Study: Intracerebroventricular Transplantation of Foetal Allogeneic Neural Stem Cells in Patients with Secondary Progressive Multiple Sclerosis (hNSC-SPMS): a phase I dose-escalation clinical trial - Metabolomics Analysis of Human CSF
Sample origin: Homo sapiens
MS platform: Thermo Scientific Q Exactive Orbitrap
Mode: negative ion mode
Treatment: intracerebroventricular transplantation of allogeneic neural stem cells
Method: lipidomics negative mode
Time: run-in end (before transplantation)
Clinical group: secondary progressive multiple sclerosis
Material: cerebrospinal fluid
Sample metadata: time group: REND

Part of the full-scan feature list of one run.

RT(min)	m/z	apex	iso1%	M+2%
4.50	227.1287	7.5e3	-	-
4.51	325.1847	8.1e4	-	-
4.51	417.1924	5.3e4	-	-
4.51	293.1801	2.4e4	-	-
4.51	197.9297	1.2e4	-	-
4.51	202.1080	9.2e3	-	-
4.51	156.9899	7.9e3	-	-
4.51	433.1211	7.7e3	-	-
4.51	135.0440	7.6e3	-	-
4.52	376.1854	1.6e4	-	-
4.52	702.3371	1.0e4	-	-
4.52	179.0706	9.4e3	-	-
4.52	153.0217	7.5e3	-	-
4.53	240.0638	3.4e4	-	-
4.53	207.0106	1.7e4	-	-
4.53	503.2023	1.3e4	-	-
4.53	340.2036	1.2e4	-	-
4.53	200.1288	8.7e3	-	-
4.53	441.2536	8.2e3	-	-
4.53	220.0137	6.9e3	-	-
4.53	311.1691	8.8e4	-	-
4.53	205.0900	1.5e4	-	-
4.53	309.1746	1.4e4	-	-
4.53	235.9791	1.1e4	-	-
4.53	231.1431	8.9e3	-	-
4.54	210.9310	1.2e4	-	-
4.54	497.1678	1.2e4	-	-
4.54	214.1892	9.1e3	-	-
4.54	388.1770	9.0e3	-	-
4.54	197.1178	7.9e3	-	-
4.55	511.2342	2.9e4	-	-
4.55	200.9041	2.0e4	-	-
4.55	649.0102	1.3e4	-	-
4.55	478.2169	1.0e4	-	-
4.55	704.5992	8.1e3	-	-
4.55	196.0975	8.0e3	-	-
4.55	385.1728	7.6e3	-	-
4.55	573.1095	2.4e4	-	-
4.55	312.1726	2.1e4	-	-
4.55	195.9691	1.0e4	-	-
4.55	655.1596	8.3e3	-	-
4.56	501.2055	3.7e4	-	-
4.56	437.2090	3.6e4	-	-
4.56	463.2345	3.0e4	-	-
4.56	285.2710	1.1e4	-	-
4.56	773.6345	8.2e3	-	-
4.57	159.9045	8.6e3	-	-
4.58	198.9071	5.5e4	-	-
4.58	307.1948	1.2e4	-	-
4.58	285.1136	1.1e4	-	-
4.58	238.9689	1.0e4	-	-
4.58	144.8686	9.5e3	-	-
4.58	717.6138	8.4e3	-	-
4.58	126.0548	7.8e3	-	-
4.58	403.0006	1.9e4	-	-
4.58	170.9104	1.2e4	-	-
4.58	490.2538	9.4e3	-	-
4.58	243.1602	7.5e3	-	-
4.59	326.1880	1.8e4	-	-
4.59	279.1638	8.5e3	-	-
4.59	859.7072	8.0e3	-	-
4.59	431.0331	7.4e3	-	-
4.59	126.9039	3.3e4	-	-
4.59	371.1570	1.2e4	-	-
4.59	196.8422	1.2e4	-	-
4.59	300.0442	8.8e3	-	-
4.59	207.1386	8.5e3	-	-
4.59	204.1139	8.0e3	-	-
4.60	288.0310	7.4e4	-	-
4.60	447.1346	2.1e4	-	-
4.60	302.1481	1.4e4	-	-
4.60	762.3949	8.2e3	-	-
4.60	279.2332	7.9e3	-	-
4.61	208.1087	1.0e4	-	-
4.61	454.2088	9.7e3	-	-
4.61	270.1464	8.9e3	-	-
4.61	582.3781	8.0e3	-	-
4.61	346.0119	6.6e3	-	-
4.62	183.9303	1.9e4	-	-
4.62	306.2008	1.0e4	-	-
4.62	330.2918	9.4e3	-	-
4.62	787.6730	7.7e3	-	-
4.62	128.0341	7.6e3	-	-
4.63	375.1817	7.1e4	-	-
4.63	422.1912	2.6e4	-	-
4.63	292.2037	1.1e4	-	-
4.63	512.2373	1.1e4	-	-
4.63	315.0062	1.0e4	-	-
4.63	594.3755	9.9e3	-	-
4.63	215.1287	8.5e3	-	-
4.63	581.1411	7.1e3	-	-
4.64	205.1593	7.1e3	-	-
4.65	417.3228	2.2e4	-	-
4.65	282.2522	1.1e4	-	-
4.65	720.3477	8.3e3	-	-
4.65	231.0904	7.6e3	-	-
4.65	438.1772	1.4e4	-	-
4.65	265.9473	1.3e4	-	-
4.65	156.9801	1.2e4	-	-
4.65	216.8803	1.2e4	-	-
4.65	464.2374	9.3e3	-	-
4.65	289.0325	9.3e3	-	-
4.65	413.2224	9.2e3	-	-
4.65	202.1080	8.9e3	-	-
4.66	306.2010	1.1e4	-	-
4.66	241.1193	8.1e3	-	-
4.66	187.1082	7.5e3	-	-
4.67	359.1503	1.2e4	-	-
4.67	433.1211	8.6e3	-	-
4.67	283.1919	7.3e3	-	-
4.68	243.8995	2.7e4	-	-
4.68	633.0360	1.1e4	-	-
4.68	180.9394	8.5e3	-	-
4.68	195.9327	3.1e4	-	-
4.68	222.9520	2.1e4	-	-
4.68	192.9944	1.7e4	-	-
4.69	176.9803	9.1e4	12	49
4.69	346.0123	1.2e4	-	-
4.69	164.9626	1.2e4	-	-
4.69	220.0139	1.1e4	-	-
4.69	245.8950	9.4e3	-	-
4.69	171.0656	7.2e3	-	-
4.70	192.9581	9.7e4	-	-
4.70	219.9773	7.3e4	-	-
4.70	203.9996	5.6e4	-	-
4.70	360.9772	3.5e4	-	-
4.70	334.9704	3.5e4	-	-
4.70	194.9551	3.4e4	-	-
4.70	330.9840	2.8e4	-	-
4.70	361.9901	2.2e4	-	-
4.70	320.9548	2.0e4	-	-
4.70	336.9676	1.5e4	-	-
4.70	350.9483	1.4e4	-	-
4.70	232.9980	1.0e4	-	-
4.70	205.9973	9.8e3	-	-
4.70	199.0458	8.7e3	-	-
4.71	344.9995	9.7e4	17	13
4.71	374.9928	7.3e4	-	-
4.71	329.0221	5.3e4	-	-
4.71	157.0348	3.9e4	-	-
4.71	379.0042	3.2e4	40	-
4.71	162.9646	2.8e4	-	-
4.71	330.0235	2.3e4	-	-
4.71	364.9889	1.7e4	-	-
4.71	247.0138	1.7e4	-	-
4.71	394.9820	1.7e4	-	-
4.71	331.0192	1.6e4	-	-
4.71	171.0142	1.5e4	-	-
4.71	315.0064	1.4e4	-	-
4.71	320.9901	1.4e4	-	-
4.71	212.9476	1.3e4	-	-
4.71	501.0266	1.2e4	-	-
4.71	456.9961	1.1e4	-	-
4.71	434.2187	1.1e4	-	-
4.71	206.9800	7.1e3	-	-
4.71	220.9958	4.9e4	-	-
4.71	222.9768	4.4e4	-	-
4.71	237.9923	4.1e4	-	-
4.71	237.0288	3.6e4	-	-
4.71	441.0180	2.7e4	-	-
4.71	254.9488	2.4e4	-	-
4.71	425.0408	2.0e4	-	-
4.71	289.0071	1.7e4	-	-
4.71	376.9879	1.6e4	-	-
4.71	427.0028	1.3e4	-	-
4.71	341.1095	1.3e4	-	-
4.71	392.9657	9.7e3	-	-
4.71	317.0041	9.1e3	-	-
4.71	378.9852	8.7e3	-	-
4.72	299.0066	1.0e5	-	-
4.72	269.0135	5.7e4	-	-
4.72	238.9898	5.0e4	-	-
4.72	303.0228	3.0e4	-	-
4.72	284.9910	2.9e4	-	-
4.72	524.1122	1.9e4	-	-
4.72	386.9836	1.8e4	-	-
4.72	243.9533	1.8e4	-	-
4.72	258.9843	1.7e4	-	-
4.72	279.0759	1.3e4	-	-
4.72	190.9855	8.6e3	-	-
4.72	270.9753	7.9e3	-	-
4.72	274.9622	7.5e3	-	-
4.73	365.0322	4.8e4	-	-
4.73	238.8919	3.4e4	-	-
4.73	381.0109	3.0e4	-	-
4.73	318.9941	2.9e4	-	-
4.73	400.9991	2.8e4	-	-
4.73	325.0171	2.8e4	-	-
4.73	194.9814	2.7e4	-	-
4.73	351.0168	2.7e4	-	-
4.73	178.9500	2.5e4	-	-
4.73	260.9540	2.5e4	-	-
4.73	161.0096	2.0e4	-	-
4.73	238.9690	1.8e4	-	-
4.73	215.0047	1.8e4	-	-
4.73	447.0353	1.8e4	-	-
4.73	260.8740	1.7e4	-	-
4.73	311.0019	1.7e4	-	-
4.73	174.9540	1.5e4	-	-
4.73	137.0266	1.5e4	-	-
4.73	316.9787	1.4e4	-	-
4.73	243.0139	1.4e4	-	-
4.73	196.9939	1.4e4	-	-
4.73	286.0008	1.3e4	-	-
4.73	168.0020	1.2e4	-	-
4.73	433.0197	1.2e4	-	-
4.73	220.9603	9.4e3	-	-
4.73	257.0522	8.9e3	-	-
4.73	669.1206	8.9e3	-	-
4.73	191.9833	8.6e3	-	-
4.73	305.0234	6.1e4	-	-
4.73	141.0523	4.5e4	-	-
4.73	291.0080	2.5e4	-	-
4.73	127.0002	2.3e4	-	-
4.73	172.9572	2.2e4	-	-
4.73	154.9465	2.1e4	-	-
4.73	373.0109	1.5e4	-	-
4.73	407.0203	1.5e4	-	-
4.73	398.9827	1.2e4	-	-
4.73	463.0127	1.1e4	-	-
4.73	181.0088	6.4e3	-	-
4.74	207.0876	7.6e3	-	-
4.75	171.0658	7.8e3	-	-
4.76	223.3763	1.9e4	-	-
4.76	135.0471	1.6e4	-	-
4.76	222.6783	1.2e4	-	-
4.76	392.0744	1.1e4	-	-
4.76	272.1507	9.0e3	-	-
4.76	226.1083	8.6e3	-	-
4.76	208.0975	8.0e3	-	-
4.76	308.1622	7.7e3	-	-
4.76	243.1352	6.8e3	-	-
4.76	222.1136	5.7e3	-	-
4.77	543.1197	9.9e3	-	-
4.77	281.1875	9.6e3	-	-
4.77	238.1449	8.5e3	-	-
4.77	396.9719	7.3e3	-	-
4.77	179.1183	7.2e3	-	-
4.77	205.1090	7.1e3	-	-
4.77	179.0931	6.7e3	-	-
4.77	232.1554	6.6e3	-	-
4.77	235.1088	5.7e3	-	-
4.77	277.1563	5.2e3	-	-
4.77	345.0160	1.5e4	-	-
4.77	256.8659	9.2e3	-	-
4.77	438.8256	7.9e3	-	-
4.77	297.1823	7.0e3	-	-
4.77	282.9952	7.0e3	-	-
4.77	175.1333	7.0e3	-	-
4.77	489.0231	6.6e3	-	-
4.77	238.1199	5.9e3	-	-
4.77	375.0247	5.7e3	-	-
4.77	278.1514	5.6e3	-	-
4.78	247.0178	1.8e4	-	-
4.78	431.0331	1.1e4	-	-
4.78	276.8747	9.7e3	-	-
4.78	314.9691	9.1e3	-	-
4.78	199.0973	7.9e3	-	-
4.78	142.0499	5.8e3	-	-
4.78	227.0289	8.2e3	-	-
4.78	747.1370	8.2e3	-	-
4.78	574.9937	8.0e3	-	-
4.78	222.9369	7.5e3	-	-
4.78	267.2332	6.9e3	-	-
4.79	410.9875	1.8e4	-	-
4.79	300.0442	1.2e4	-	-
4.79	331.9594	1.0e4	-	-
4.79	597.1002	9.5e3	-	-
4.79	247.0541	7.7e3	-	-
4.80	671.1001	4.7e4	67	49
4.80	243.0534	7.9e3	-	-
4.80	254.2208	7.5e3	-	-
4.80	139.0502	6.9e3	-	-
4.80	131.0702	6.8e3	-	-
4.81	389.2915	2.6e4	25	-
4.81	449.0437	2.3e4	-	-
4.81	611.1334	1.2e4	-	-
4.81	596.1223	1.1e4	-	-
4.81	433.0668	9.5e3	-	-
4.81	583.1025	9.2e3	-	-
4.81	505.0518	7.6e3	-	-
4.81	240.1607	7.1e3	-	-
4.82	581.1046	2.4e4	-	-
4.82	411.0243	1.2e4	-	-
4.82	655.1595	1.1e4	-	-
4.82	448.0828	1.0e4	-	-
4.82	316.0579	9.1e3	-	-
4.82	427.0191	8.0e3	-	-
4.82	266.1513	7.8e3	-	-
4.82	270.9792	7.5e3	-	-
4.82	285.2074	7.4e3	-	-
4.82	223.1201	1.1e4	-	-
4.82	352.9822	1.0e4	-	-
4.82	211.1701	8.7e3	-	-
4.82	232.0615	7.8e3	-	-
4.82	729.1786	7.8e3	-	-
4.82	317.0725	7.3e3	-	-
4.82	670.1215	6.2e3	-	-
4.82	229.1637	6.0e3	-	-
4.83	252.1355	8.1e3	-	-
4.83	264.1821	7.7e3	-	-
4.83	510.1190	7.2e3	-	-
4.83	612.1339	6.8e3	-	-
4.83	1279.9962	5.7e3	-	-
4.84	450.0440	9.9e3	-	-
4.84	449.0620	8.6e3	-	-
4.84	674.0979	9.7e3	-	-
4.84	179.0559	7.4e3	-	-
4.85	165.0185	8.2e3	-	-
4.85	212.8491	7.5e3	-	-
4.85	450.9804	6.3e3	-	-
4.86	218.0933	8.1e3	-	-
4.86	249.1245	7.3e3	-	-
4.86	213.1130	7.0e3	-	-
4.86	359.0480	5.5e3	-	-
4.87	222.9364	7.8e3	-	-
4.87	164.8883	6.6e3	-	-
4.87	298.2474	6.6e3	-	-
4.88	376.9069	1.0e4	-	-
4.88	448.0828	6.6e3	-	-
4.89	221.0246	1.1e4	-	-
4.89	334.8967	6.8e3	-	-
4.89	205.0066	6.2e3	-	-
4.89	247.0541	5.7e3	-	-
4.89	138.0662	5.6e3	-	-
4.90	400.8682	6.1e3	-	-
4.90	189.1240	5.6e3	-	-
4.91	201.1492	7.8e3	-	-
4.91	187.1082	6.4e3	-	-
4.91	240.1606	8.2e3	-	-
4.91	302.9169	6.7e3	-	-
4.91	179.0134	5.9e3	-	-
4.92	310.1777	7.1e3	-	-
4.92	368.9767	6.0e3	-	-
4.92	274.8632	5.2e3	-	-
4.93	310.9354	9.9e3	-	-
4.93	201.0614	5.8e3	-	-
4.93	169.1226	6.2e3	-	-
4.94	212.0926	7.2e3	-	-
4.94	161.9127	6.7e3	-	-
4.96	131.0702	5.2e3	-	-
